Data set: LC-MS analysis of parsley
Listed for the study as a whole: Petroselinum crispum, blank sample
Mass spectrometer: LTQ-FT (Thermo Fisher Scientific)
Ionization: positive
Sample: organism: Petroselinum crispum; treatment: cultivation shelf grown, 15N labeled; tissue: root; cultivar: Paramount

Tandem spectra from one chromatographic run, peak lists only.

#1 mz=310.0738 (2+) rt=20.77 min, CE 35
strong (>30%): 359.1126 301.0649 130.9222 489.1625 278.0281 272.0028 245.0078
medium (5-30%): 358.1459 543.2891 488.1697 413.1556 385.0649 130.1962
weak (<5%): 471.2245 262.9612 542.1666

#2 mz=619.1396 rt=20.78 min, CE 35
strong (>30%): 489.1379 359.1334
medium (5-30%): 601.2969 488.3891 358.3651 471.1171
weak (<5%): 413.2571

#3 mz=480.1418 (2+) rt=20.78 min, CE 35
strong (>30%): 310.1899 309.5870
medium (5-30%): 619.1467

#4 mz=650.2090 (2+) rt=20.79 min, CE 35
strong (>30%): 479.4066 309.8253 480.1321

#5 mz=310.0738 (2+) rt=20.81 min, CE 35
strong (>30%): 359.1014 301.0346 130.9255 489.1565 278.0131 272.0225 244.9825
medium (5-30%): 488.3934 358.0760 543.3073 413.2330 385.2000 130.2002
weak (<5%): 542.3947 263.0095 181.0782

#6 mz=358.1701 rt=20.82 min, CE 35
strong (>30%): 295.0412 340.8871
medium (5-30%): 208.9319 340.1867 259.1353
weak (<5%): 114.8751

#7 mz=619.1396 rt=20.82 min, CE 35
strong (>30%): 489.1687 359.1324
medium (5-30%): 601.2031 488.3138 358.3727
weak (<5%): 471.2395 413.2363 600.4448

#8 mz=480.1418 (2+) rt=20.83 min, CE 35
strong (>30%): 310.0298
weak (<5%): 619.3531

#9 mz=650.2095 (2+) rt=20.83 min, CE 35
strong (>30%): 479.7803 309.6439 479.1516
medium (5-30%): 619.0957 218.7323 613.4647 1260.1635

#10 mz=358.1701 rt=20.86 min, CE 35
strong (>30%): 294.9299 340.6618
medium (5-30%): 258.9509 208.9000
weak (<5%): 258.2227

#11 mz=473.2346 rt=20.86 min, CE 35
strong (>30%): 265.2294 455.2296 253.2560
medium (5-30%): 132.9758 294.8561 257.2997 259.2524 340.9724 337.3461 137.1503 311.3465

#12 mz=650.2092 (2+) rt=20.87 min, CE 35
strong (>30%): 309.9096 479.4075
medium (5-30%): 480.1592 618.2171 551.3269 537.0286 538.9432 310.6650

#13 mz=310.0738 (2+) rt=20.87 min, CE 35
strong (>30%): 130.9169 301.1403 359.1039 489.1863 278.1231 245.0176 272.0661
medium (5-30%): 358.2763 543.2277 488.2353 360.1159 413.1422 490.2237 385.0041 272.7230
weak (<5%): 542.3433 131.9358 245.7443

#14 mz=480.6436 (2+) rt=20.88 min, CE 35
strong (>30%): 310.1171
medium (5-30%): 619.2913

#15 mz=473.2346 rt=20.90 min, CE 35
strong (>30%): 455.1834
medium (5-30%): 265.2360 252.8932 202.1568 221.1089 342.1738 258.9890 133.1120 145.0907 365.1618 331.1406 411.0496 357.3162 251.0229
weak (<5%): 360.3163

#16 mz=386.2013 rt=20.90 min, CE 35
strong (>30%): 295.0431
medium (5-30%): 258.9376 341.9716 368.0304 348.8971 213.1550

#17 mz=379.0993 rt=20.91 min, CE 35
strong (>30%): 360.9669 247.0420 317.0749 333.0736
medium (5-30%): 349.0431 217.1565 216.2260 329.6635 313.2781 315.1562 306.9066 249.1343 333.6917

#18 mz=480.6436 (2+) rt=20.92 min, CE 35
strong (>30%): 310.0844
medium (5-30%): 619.3517 310.7381

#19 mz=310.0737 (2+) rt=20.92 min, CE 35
strong (>30%): 130.9053 301.1408 359.1242 489.1861 278.1097 272.1083 245.0741
medium (5-30%): 358.2703 543.1945 413.1712 488.1387 360.1188 490.2836 385.0766
weak (<5%): 132.0103 263.1481

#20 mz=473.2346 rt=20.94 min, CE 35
strong (>30%): 265.0929 341.0542
medium (5-30%): 220.9866 252.9533 175.1794 327.7658 331.0454 455.5140 369.2868

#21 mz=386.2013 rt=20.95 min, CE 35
strong (>30%): 294.9666
medium (5-30%): 368.1283 145.0586 345.0016 296.0104 115.0740 244.2584 251.0232 209.0343 311.2195 258.9584 258.3075 294.2682 132.8330

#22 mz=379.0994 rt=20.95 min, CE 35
strong (>30%): 361.0526 246.9761
medium (5-30%): 297.7240 333.2183 349.0034 229.1079 351.2181 337.1269 335.4084 289.2866 334.1894 301.0395 318.7711 320.7181 317.0717 245.1716

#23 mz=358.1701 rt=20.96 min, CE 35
strong (>30%): 294.8280 340.8265
medium (5-30%): 295.9649 258.9795 210.8571 213.0292 341.9380 179.0254 130.9673 301.0393 208.8864 115.0430 229.0613 312.9446
weak (<5%): 339.7440 237.1696 323.2600 314.0611 293.2200

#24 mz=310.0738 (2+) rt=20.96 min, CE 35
strong (>30%): 130.9250 359.1313 301.0713 489.1876 278.0292 272.1512 244.9877
medium (5-30%): 543.2291 488.3708 358.1224 301.6830 360.1713 278.6797 413.1319 490.1911 245.6286 385.1181
weak (<5%): 131.9946 471.1807

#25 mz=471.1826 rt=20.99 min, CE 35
strong (>30%): 259.1654 425.0692 453.3064 341.3366 406.4939 204.8214 217.0477 355.2300 427.2657
medium (5-30%): 279.0769

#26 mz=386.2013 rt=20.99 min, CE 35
strong (>30%): 294.9510 114.9436 363.1250 368.1388 367.4322
medium (5-30%): 310.9691 208.8195 241.0514

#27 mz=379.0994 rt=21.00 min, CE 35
strong (>30%): 360.9857 247.1488 349.0561 289.0883
medium (5-30%): 217.1535 264.3238 317.1628 198.9905 148.9948 321.2065 276.9903 313.1512 314.2702 333.1482 330.9380

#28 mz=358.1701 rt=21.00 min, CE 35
strong (>30%): 340.7002 294.8887
medium (5-30%): 258.7874 341.6777 213.0277 211.0026 208.9479 295.9416 178.9576 313.1150
weak (<5%): 131.0459 237.1675 265.1625 132.9592 219.0627 228.9772 210.0963 114.9251

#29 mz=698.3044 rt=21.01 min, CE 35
strong (>30%): 504.3601 567.3661 552.4624 528.1715 492.0966

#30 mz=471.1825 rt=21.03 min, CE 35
strong (>30%): 425.2497 452.9939
medium (5-30%): 262.7646 426.2659 406.3619 369.1917 347.2079 165.1517 324.8881

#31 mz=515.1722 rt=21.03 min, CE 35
strong (>30%): 468.9979 338.8884 320.7891
medium (5-30%): 385.0468 306.9827
weak (<5%): 381.3411

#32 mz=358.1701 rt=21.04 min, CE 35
strong (>30%): 294.8557 340.9958
medium (5-30%): 295.9456 211.1051 258.9004 213.1036 342.0320 340.0963 208.8671 236.9916
weak (<5%): 349.7616 114.9902 298.9689 179.1078

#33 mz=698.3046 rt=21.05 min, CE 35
strong (>30%): 536.1226 567.8195 639.5381 625.8445

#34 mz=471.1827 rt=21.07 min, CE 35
strong (>30%): 425.1853 404.9729 340.9537 379.1735
medium (5-30%): 338.8484 453.3989 378.2639 322.9693

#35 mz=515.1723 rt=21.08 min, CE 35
strong (>30%): 468.9924 338.8600 320.9388
medium (5-30%): 384.8577 306.8748
weak (<5%): 292.9543 162.9268

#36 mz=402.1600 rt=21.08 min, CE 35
strong (>30%): 338.9346 320.9159
medium (5-30%): 384.6858
weak (<5%): 208.8622 162.8082

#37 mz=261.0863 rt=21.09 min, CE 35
strong (>30%): 130.8843

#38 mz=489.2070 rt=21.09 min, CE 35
strong (>30%): 359.1567
medium (5-30%): 413.2571
weak (<5%): 471.0177 466.5298 291.2791 443.1747 444.9577

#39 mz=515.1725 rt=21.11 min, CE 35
strong (>30%): 469.0447 338.8524 320.8873
medium (5-30%): 384.7931 468.3758 292.9248 306.9578
weak (<5%): 162.9095

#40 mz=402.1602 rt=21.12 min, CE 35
strong (>30%): 339.0194 320.7792
medium (5-30%): 338.3085
weak (<5%): 162.9300 208.9366

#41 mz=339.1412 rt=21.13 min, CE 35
strong (>30%): 130.9240 292.9348
medium (5-30%): 208.9197 162.8887 320.8870

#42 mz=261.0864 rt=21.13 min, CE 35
strong (>30%): 130.8569

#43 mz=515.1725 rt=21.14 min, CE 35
strong (>30%): 470.0926 339.9806 338.9476
medium (5-30%): 321.8021 412.0543 469.1196 321.0147 386.0093 293.9998 367.7779
weak (<5%): 208.9060 385.0185 320.0239

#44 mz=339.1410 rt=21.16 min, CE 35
strong (>30%): 130.8889 292.8659
medium (5-30%): 208.9148
weak (<5%): 320.9356 162.9417

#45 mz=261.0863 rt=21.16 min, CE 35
strong (>30%): 130.8822

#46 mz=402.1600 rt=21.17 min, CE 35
strong (>30%): 338.8380 320.8199
medium (5-30%): 384.8092
weak (<5%): 162.9201

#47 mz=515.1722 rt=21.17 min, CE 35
strong (>30%): 470.0942 340.1497 339.2554 320.9245
medium (5-30%): 322.0052 386.1351 469.0855 303.9763 293.2973 294.1259
weak (<5%): 303.0869 162.9483 307.8506

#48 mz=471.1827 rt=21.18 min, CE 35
strong (>30%): 426.0649
medium (5-30%): 264.1512 368.1177 339.9182 406.7890 380.2470 405.9521 342.9998 365.3702 253.2874 453.9539 359.2250

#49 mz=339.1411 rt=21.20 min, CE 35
strong (>30%): 130.8815 293.0615
medium (5-30%): 208.9092
weak (<5%): 162.8908

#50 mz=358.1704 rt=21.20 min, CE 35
strong (>30%): 294.8420 340.9021 258.7659
medium (5-30%): 340.1877 149.9558
weak (<5%): 276.8209 131.1288

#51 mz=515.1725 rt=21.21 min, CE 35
strong (>30%): 470.0537 340.0032 338.9774 469.1102
medium (5-30%): 386.1024 320.8812 322.0255 385.2140 411.9599
weak (<5%): 162.9958
